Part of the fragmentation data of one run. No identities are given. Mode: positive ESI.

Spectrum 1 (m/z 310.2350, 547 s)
**tall [> 30 %]** 67.0577; 69.0737; 100.1078; 100.1144; 121.0758; 130.0803; 134.1055; 163.0517; 165.1632; 170.0479; 175.0481; 177.0363; 201.1575; 209.1045; 211.1463; 219.1347; 223.1106; 225.0784; 249.1364; 251.1417; 253.1937; 254.1884; 268.2275; 270.1747; 282.0816; 288.1396; 292.1803; 293.1183

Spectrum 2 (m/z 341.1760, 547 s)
**tall [> 30 %]** 77.0405; 84.9633; 137.0727; 144.0665; 161.0811; 172.0780; 222.9079; 258.2600; 259.0139; 260.0925; 265.0563; 265.1025; 274.1422; 285.1195; 301.0683; 301.0826; 301.1537; 301.1770; 307.1935; 341.1712
**medium [10–30 %]** 93.0698; 115.9879; 121.0935; 154.9635; 155.0195; 160.1088; 193.1219; 219.0270

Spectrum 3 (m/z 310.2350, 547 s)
**tall [> 30 %]** 100.1139; 123.1170; 124.0516; 191.1464; 265.1655; 269.1857; 287.2452
**medium [10–30 %]** 83.0880; 95.0838; 97.0692; 121.1018; 123.0793; 137.0598; 172.0954; 173.1357; 178.1254; 180.9896; 209.1359; 219.1319; 222.1067; 223.1096; 224.1096; 237.0818; 250.1381; 251.1214; 251.1462; 265.1125; 277.1347

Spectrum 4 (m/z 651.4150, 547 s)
**tall [> 30 %]** 651.4238
**short [≤ 10 %]** 164.9310; 195.0916; 231.0976; 255.2063; 281.1125; 303.0742; 317.2182; 356.0766; 372.0222; 429.2422; 437.6845; 440.2454; 451.0837; 452.1475; 460.1735; 472.8609; 483.0797; 507.0462; 518.7794; 520.1934; 547.9862; 562.2882; 575.0770; 600.8066; 605.2084; 605.2921; 607.3278

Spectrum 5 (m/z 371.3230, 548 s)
**tall [> 30 %]** 310.3097
**medium [10–30 %]** 311.3210
**short [≤ 10 %]** 91.0578; 100.1175; 107.0480; 119.0890; 133.1176; 155.0549; 183.0861; 191.1411; 211.0722; 223.1658; 238.1452; 238.1682; 239.0900; 259.0984; 283.1602; 283.2629; 301.0987; 301.1750; 308.1979; 311.3022; 315.1829; 324.3494; 326.1546; 330.2280; 331.2267; 354.3443

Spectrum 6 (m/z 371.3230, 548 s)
**tall [> 30 %]** 310.3108
**medium [10–30 %]** 149.1031; 191.1447; 311.3170; 354.3245
**short [≤ 10 %]** 105.0337; 105.0729; 105.1066; 107.0432; 122.0607; 136.9351; 149.1272; 163.1165; 172.0303; 206.1260; 206.8075; 215.1271; 220.1387; 248.9959; 249.0557; 272.1349; 301.1612; 310.1890; 313.3291; 328.1819; 344.1328; 351.1777; 353.3117

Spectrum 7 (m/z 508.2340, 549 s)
**tall [> 30 %]** 96.9207; 146.1047; 194.1127; 249.1582; 256.0643; 277.1661; 303.0786; 323.1849; 329.1877; 335.0990; 339.1635; 343.2081; 351.1838; 367.1569; 393.9095; 401.1338; 411.1555; 411.2072; 417.2702; 420.2804; 425.1232; 428.3451; 440.2354; 463.1963; 485.1863; 486.2859; 489.2765
**medium [10–30 %]** 95.0858

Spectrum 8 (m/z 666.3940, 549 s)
**tall [> 30 %]** 125.0446; 196.2085; 288.8919; 290.1127; 373.1201; 374.2793; 382.9574; 385.1578; 401.2072; 402.1561; 405.1019; 413.2561; 459.1686; 479.0558; 545.8906; 572.8834; 575.2900; 585.9523; 599.2101; 621.3586; 623.9727; 640.9027

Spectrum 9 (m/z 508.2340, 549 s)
**tall [> 30 %]** 126.0949; 135.0897; 163.1068; 191.0711; 223.1511; 239.1873; 250.0826; 251.1547; 261.0778; 269.0911; 315.1919; 323.1929; 340.0355; 341.1756; 353.2619; 363.6799; 369.9530; 374.2072; 385.0237; 421.1841; 422.9839; 445.2723; 460.2971
**medium [10–30 %]** 247.0580; 279.1594; 359.9814; 440.2239; 448.4165

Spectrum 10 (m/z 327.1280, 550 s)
**tall [> 30 %]** 108.0934; 113.1082; 117.0089; 123.1211; 128.0770; 152.0013; 196.1706; 197.0952; 225.0970; 231.0548; 242.1548; 245.0888; 255.1506; 285.1117; 286.0968; 290.2095; 310.3092
**medium [10–30 %]** 103.0161; 137.0535; 141.0965; 204.9726; 216.0355; 221.0997; 237.1237; 251.1366; 254.1891; 273.2069; 299.1303

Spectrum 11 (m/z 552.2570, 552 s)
**tall [> 30 %]** 85.0455; 92.0524; 107.0818; 149.0212; 171.1052; 233.0710; 315.1806; 349.1318; 352.2611; 359.2060; 362.7856; 366.1820; 411.1718; 423.7007; 426.2487; 433.1775; 447.1729; 456.6960; 463.1164; 466.2231; 471.0598; 478.3022; 492.2885; 506.1751; 511.3552; 512.2572; 522.8095; 535.2882

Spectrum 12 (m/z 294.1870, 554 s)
**tall [> 30 %]** 79.0539; 105.0713; 133.1066; 221.0950; 278.1166
**medium [10–30 %]** 77.0424; 103.1182; 111.0446; 123.1227; 127.0195; 131.9637; 145.1031; 170.9964; 196.0236; 196.1179; 210.0855; 211.1263; 212.8764; 213.0862; 236.1439; 249.1420; 249.1646; 253.2322; 254.1601; 265.8571; 277.2082; 278.2007; 294.1844

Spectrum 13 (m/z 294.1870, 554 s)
**tall [> 30 %]** 95.0482; 109.0591; 201.0433; 279.1604; 294.1830
**medium [10–30 %]** 125.0606; 139.0003; 149.0878; 150.1285; 157.0015; 162.1047; 171.9942; 173.1255; 173.1367; 192.1461; 193.0973; 199.0340; 211.1238; 213.1332; 220.1185; 223.0806; 252.1172; 253.1134; 263.0911; 267.0699; 277.1677; 278.0673; 279.2022

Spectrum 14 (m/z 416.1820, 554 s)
**tall [> 30 %]** 297.2807; 298.2857
**medium [10–30 %]** 271.1847; 334.8492
**short [≤ 10 %]** 113.0213; 119.0163; 145.1047; 157.0816; 160.9821; 215.0963; 218.9657; 229.0439; 235.7463; 250.1654; 251.0487; 283.2646; 297.3030; 301.1977; 305.0940; 315.1601; 322.1288; 329.1674; 334.2700; 361.1877; 374.3544; 376.2808; 381.2318; 398.3434

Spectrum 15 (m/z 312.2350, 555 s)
**tall [> 30 %]** 80.0474; 81.0753; 93.0681; 97.0694; 109.0681; 133.0624; 139.0775; 151.0780; 171.1172; 182.0797; 183.0307; 185.0099; 185.0432; 193.1231; 211.1440; 223.2411; 225.0755; 225.1643; 226.1355; 240.1891; 254.1467; 257.0894; 259.0975; 271.2108; 271.9929; 294.2791; 296.0701; 296.1607

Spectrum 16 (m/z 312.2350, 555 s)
**tall [> 30 %]** 79.0539; 121.1055; 123.0819; 145.0109; 148.1209; 162.9274; 171.1176; 182.0906; 186.1405; 198.0738; 211.1374; 214.0991; 225.0730; 226.9219; 235.1012; 253.1400; 282.1095; 282.2262; 294.2010
**medium [10–30 %]** 107.0818; 113.9338; 169.0290; 189.9795; 198.1532; 218.1883; 294.1259; 294.2115; 295.0660

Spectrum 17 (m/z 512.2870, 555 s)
**tall [> 30 %]** 107.9764; 147.1042; 205.1783; 210.1534; 211.1584; 224.1290; 228.0792; 239.1581; 245.0991; 320.1019; 323.2984; 348.9043; 353.2353; 373.1322; 411.2955; 424.1777; 429.1672; 430.1221; 431.1369; 441.2698; 455.2212; 467.2139; 471.2531; 472.3304; 474.7116; 478.0022; 490.1759; 492.5752

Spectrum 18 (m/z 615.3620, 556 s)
**tall [> 30 %]** 179.1032; 266.1409; 267.1686; 288.1438; 299.1914; 337.1764; 338.2390; 345.2477; 351.0375; 357.1480; 369.1412; 391.2615; 395.1905; 399.2093; 434.7418; 437.2033; 441.1634; 447.0723; 451.7145; 474.1638; 489.2756; 511.8429; 516.0916; 519.0256; 538.3124; 576.2325; 596.3396; 597.4602

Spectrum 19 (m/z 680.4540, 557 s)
**tall [> 30 %]** 180.1361; 211.1321; 222.1747; 284.9428; 306.2076; 325.1293; 326.9882; 327.1644; 335.1882; 346.2607; 357.1474; 358.1146; 358.1560; 359.1519; 397.1353; 469.1906; 484.7754; 518.9570; 523.1363; 545.1641; 550.3255; 558.9453; 559.2734; 561.3538; 602.3380; 613.3527; 636.2751; 640.9960

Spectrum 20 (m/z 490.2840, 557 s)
**tall [> 30 %]** 367.1028; 408.1256; 409.1231; 409.1474; 410.1269
**medium [10–30 %]** 101.0663; 119.0894; 173.1428; 227.9186; 298.0883; 305.0760; 390.2095; 408.1408; 408.8357; 409.0830; 428.1472; 443.2317; 450.1973; 490.2892
**short [≤ 10 %]** 121.0998; 292.1956; 342.1871; 360.0914; 366.1065; 368.1017; 403.1495; 427.1318; 449.2089

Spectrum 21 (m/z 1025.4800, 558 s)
**tall [> 30 %]** 1025.4648
**medium [10–30 %]** 836.6802
**short [≤ 10 %]** 313.3217; 368.2071; 480.7599; 527.2178; 671.3304; 684.2755; 690.3174; 691.2230; 691.3109; 691.3471; 692.3049; 722.3501; 733.2754; 741.4611; 800.3600; 816.9258; 824.4186; 877.2913; 942.8643; 943.4607; 946.9537; 948.5300; 957.2110; 981.4884; 1016.9486

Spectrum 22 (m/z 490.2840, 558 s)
**tall [> 30 %]** 138.0606; 367.1028; 408.1240; 408.1436; 409.1255; 410.1344
**medium [10–30 %]** 312.2527; 337.1712; 351.2520; 368.1053; 408.0979; 455.2444
**short [≤ 10 %]** 123.0791; 129.0665; 205.0636; 288.1436; 292.1933; 305.1524; 326.0057; 330.1826; 340.2000; 352.2711; 366.1059; 367.1230; 410.1725; 419.2496; 423.1889; 473.2493

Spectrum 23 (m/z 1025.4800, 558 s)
**tall [> 30 %]** 478.2111; 536.2668; 691.3248; 703.8643; 706.6676; 713.3548; 795.2872; 819.8912; 870.3866; 985.4913
**medium [10–30 %]** 808.2248; 894.3192; 931.8955; 955.4741; 985.1039; 1008.5384; 1023.8784

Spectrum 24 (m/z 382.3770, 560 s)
**tall [> 30 %]** 259.0675; 324.3273; 341.2150; 342.2247
**medium [10–30 %]** 113.9738; 138.9852; 167.0663; 199.0080; 201.0046; 207.0370; 209.0754; 211.0950; 213.0555; 219.0665; 233.1355; 235.1645; 251.1705; 254.1775; 258.8549; 277.0378; 286.1747; 295.1464; 325.1802; 338.2122; 341.1948; 341.2365; 342.2055; 372.2717

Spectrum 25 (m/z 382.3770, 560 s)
**tall [> 30 %]** 81.0747; 124.0285; 166.0090; 259.0623; 272.9289; 318.1801; 341.2100; 341.2216; 342.2218; 343.2265
**medium [10–30 %]** 132.8984; 159.9415; 178.0820; 197.0603; 215.0929; 216.1089; 235.1466; 237.1285; 256.1021; 259.0976; 260.0820; 264.0311; 279.1594; 299.0565; 301.0910; 333.1049; 342.2016; 375.0679

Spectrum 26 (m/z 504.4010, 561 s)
**tall [> 30 %]** 311.2929; 311.3046
**medium [10–30 %]** 312.2951
**short [≤ 10 %]** 85.0450; 128.1109; 181.1417; 210.1517; 233.0846; 276.1293; 279.1157; 281.0807; 283.1052; 295.2307; 304.0525; 309.1707; 310.9506; 311.0117; 311.3307; 315.1889; 320.0569; 341.2046; 347.0944; 352.3112; 377.2080; 387.3708; 460.1508; 463.2550; 469.2731

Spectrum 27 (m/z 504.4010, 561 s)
**tall [> 30 %]** 311.2958
**short [≤ 10 %]** 125.0320; 152.1081; 153.1171; 171.0080; 225.1021; 231.2310; 265.1088; 286.1597; 297.2753; 303.0181; 311.2695; 312.2931; 312.3058; 320.9530; 326.2219; 333.0409; 335.1631; 339.2176; 373.2326; 376.0966; 377.1709; 422.0319; 423.1367; 425.3514; 430.3110; 440.1522; 464.2151

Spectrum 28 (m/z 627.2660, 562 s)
**tall [> 30 %]** 144.0777; 151.0048; 248.1318; 255.1257; 256.2134; 266.1697; 275.1566; 286.1694; 303.1934; 308.7824; 331.1263; 357.1371; 357.1515; 358.1644; 386.0310; 416.1077; 425.1549; 457.1815; 457.2151; 466.1237; 479.1907; 494.0026; 509.2055; 511.0205; 528.2267; 540.3179; 545.0551; 578.2925

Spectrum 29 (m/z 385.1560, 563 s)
**tall [> 30 %]** 297.2829; 324.3231
**medium [10–30 %]** 83.0886; 121.1092; 142.0746; 142.1197; 151.0408; 168.0284; 188.0772; 324.3096; 324.3379; 325.3221; 325.3362; 344.2275; 355.2403
**short [≤ 10 %]** 98.1065; 119.0875; 141.0145; 163.0744; 217.1090; 298.1940; 314.3415; 340.1147; 340.2301; 344.2448; 345.2389; 366.0515; 368.3279

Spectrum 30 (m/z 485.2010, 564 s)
**tall [> 30 %]** 341.1118
**medium [10–30 %]** 397.1859; 444.1010
**short [≤ 10 %]** 89.0584; 89.0630; 107.9634; 149.0161; 151.0808; 177.0846; 185.1096; 191.1024; 199.0993; 215.0701; 233.1242; 245.0470; 275.8544; 320.1886; 360.1541; 363.1270; 386.3420; 397.1658; 398.1803; 398.2008; 413.1995; 414.2518; 426.1409; 443.2459; 445.1238

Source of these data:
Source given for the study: cover crops
Preparation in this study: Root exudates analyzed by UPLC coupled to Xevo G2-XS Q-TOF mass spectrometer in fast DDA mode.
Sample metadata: material: root exudate
Title: CoverCrop RootExudates LCMS/MS DDA
MassIVE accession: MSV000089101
